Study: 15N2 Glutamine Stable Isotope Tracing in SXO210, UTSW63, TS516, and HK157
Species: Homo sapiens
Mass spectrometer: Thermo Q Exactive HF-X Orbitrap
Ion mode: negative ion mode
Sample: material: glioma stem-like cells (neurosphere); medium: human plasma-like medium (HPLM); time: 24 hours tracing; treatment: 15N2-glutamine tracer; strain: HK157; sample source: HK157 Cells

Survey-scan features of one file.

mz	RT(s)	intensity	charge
74.962	146	5.1e4	-
165.041	146	3.6e4	-
157.006	146	3.5e4	-
124.997	147	1.6e5	-
87.020	147	1.1e5	-
174.964	147	6.2e4	-
182.988	147	6.0e4	-
180.024	147	5.2e4	-
185.014	147	5.2e4	-
186.933	147	4.9e4	-
192.903	147	4.6e4	-
220.037	147	3.8e4	-
156.993	147	3.5e4	-
166.054	148	7.5e5	-
135.010	148	1.5e5	-
124.991	148	5.0e4	-
116.080	148	3.4e4	-
384.958	150	1.4e5	-
116.959	150	5.5e4	-
136.970	150	4.2e4	-
224.013	150	3.7e4	-
240.016	150	3.5e4	-
96.977	151	2.3e5	-
167.020	151	1.3e5	-
224.855	151	9.5e4	-
225.007	151	5.5e4	-
155.037	151	3.9e4	-
168.993	152	1.0e5	-
184.938	152	1.0e5	-
198.965	152	6.5e4	-
241.083	152	6.5e4	-
220.944	152	5.8e4	-
89.043	152	4.2e4	-
141.937	152	3.5e4	-
188.939	153	5.9e4	-
169.001	153	4.6e4	-
840.575	153	3.5e4	-
247.524	153	3.4e4	-
121.004	154	1.9e5	-
110.899	154	6.7e4	-
131.071	154	5.4e4	-
155.009	154	3.8e4	-
185.074	155	1.3e5	-
200.912	155	9.2e4	-
77.969	155	6.3e4	-
294.179	155	3.4e4	-
122.022	157	6.6e4	-
313.078	157	3.8e4	-
91.040	157	3.3e4	-
114.936	158	5.0e5	-
204.913	158	1.7e5	-
172.929	158	1.3e5	-
213.018	158	1.0e5	-
384.834	158	1.0e5	-
260.879	158	5.4e4	-
180.926	158	4.7e4	-
204.019	158	3.7e4	-
94.005	158	3.5e4	-
209.022	158	3.4e4	-
116.934	159	2.4e5	-
187.097	159	5.5e4	-
204.970	159	5.0e4	-
171.031	159	4.2e4	-
161.944	159	3.6e4	-
125.025	160	2.1e5	-
94.998	160	1.7e5	-
136.044	160	8.1e4	-
158.989	160	7.2e4	-
185.057	160	5.1e4	-
229.112	160	4.8e4	-
176.994	160	4.4e4	-
186.041	160	4.2e4	-
142.929	160	3.8e4	-
155.037	160	3.7e4	-
141.048	160	3.7e4	-
108.902	161	9.1e4	-
185.014	161	6.9e4	-
223.099	161	4.9e4	-
133.992	161	4.6e4	-
168.050	161	4.3e4	-
109.025	161	4.2e4	-
255.088	161	4.0e4	-
99.006	162	1.5e5	-
105.017	162	5.7e4	-
243.015	162	4.8e4	-
198.014	162	4.3e4	-
165.041	162	4.2e4	-
273.065	162	3.8e4	-
112.004	162	3.5e4	-
202.907	162	3.5e4	-
146.966	164	5.5e5	-
124.997	164	1.8e5	-
101.981	164	7.1e4	-
108.983	164	4.3e4	-
149.905	164	3.9e4	-
223.919	164	3.8e4	-
163.971	164	3.7e4	-
235.037	164	3.3e4	-
124.974	165	2.0e5	-
214.145	165	5.8e4	-
134.925	165	4.7e4	-
185.118	165	4.2e4	-
166.016	166	8.0e4	-
183.013	166	4.7e4	-
141.013	166	4.0e4	-
117.055	166	3.8e4	-
91.040	166	3.5e4	-
194.020	167	4.4e4	-
109.025	167	4.3e4	-
186.041	167	4.1e4	-
164.049	167	4.0e4	-
155.037	167	3.9e4	-
367.033	167	3.6e4	-
125.025	168	2.0e5	-
385.111	168	1.0e5	-
105.920	168	5.4e4	-
229.112	168	4.7e4	-
213.186	168	3.3e4	-
384.959	169	1.3e5	-
224.856	169	9.0e4	-
73.041	169	6.9e4	-
185.057	169	5.8e4	-
198.965	169	5.6e4	-
101.079	169	5.5e4	-
160.969	169	5.2e4	-
135.045	169	5.0e4	-
71.014	169	4.6e4	-
174.963	169	4.5e4	-
160.935	169	4.4e4	-
223.099	169	4.3e4	-
193.015	169	4.0e4	-
115.051	169	3.6e4	-
157.006	169	3.5e4	-
179.024	169	3.4e4	-
185.082	171	6.6e4	-
244.905	171	6.3e4	-
212.874	171	4.5e4	-
152.939	172	1.2e5	-
185.998	172	6.4e4	-
262.872	172	4.4e4	-
125.996	173	9.4e4	-
76.971	173	3.9e4	-
233.924	173	3.6e4	-
135.916	173	3.5e4	-
163.026	173	3.5e4	-
168.948	174	1.9e5	-
355.045	174	4.6e4	-
236.861	174	3.6e4	-
170.910	174	3.4e4	-
72.993	175	7.5e5	-
134.973	175	3.2e5	-
168.066	175	2.0e5	-
157.989	175	1.3e5	-
384.959	175	1.1e5	-
182.521	175	9.7e4	-
211.964	175	7.4e4	-
123.020	175	4.4e4	-
187.026	175	4.2e4	-
133.999	175	3.7e4	-
181.015	176	6.5e5	-
168.985	176	1.6e5	-
87.020	176	1.1e5	-
139.978	176	6.3e4	-
140.986	176	6.2e4	-
270.880	176	6.0e4	-
225.007	176	5.9e4	-
206.011	176	5.5e4	-
246.890	176	5.2e4	-
108.983	176	4.8e4	-
162.960	176	4.4e4	-
165.041	176	4.3e4	-
261.016	176	3.5e4	-
214.026	176	3.4e4	-
115.040	178	2.7e5	-
160.015	178	2.2e5	1
156.955	178	8.6e4	-
391.005	178	6.3e4	-
150.056	178	5.3e4	-
157.994	178	4.7e4	-
173.082	178	4.3e4	-
224.013	178	4.1e4	-
278.845	178	3.6e4	-
124.974	179	1.9e5	-
102.064	179	1.5e5	-
110.036	179	9.9e4	-
168.913	179	8.2e4	-
137.991	179	6.7e4	-
203.021	179	6.0e4	-
178.963	179	5.4e4	-
126.019	179	4.9e4	-
156.994	179	4.1e4	-
230.913	179	3.9e4	-
96.977	180	2.9e5	-
94.998	180	1.7e5	-
214.939	180	1.0e5	-
385.112	180	1.0e5	-
173.963	180	1.0e5	-
136.044	180	8.5e4	-
96.985	180	7.9e4	-
212.079	180	7.3e4	-
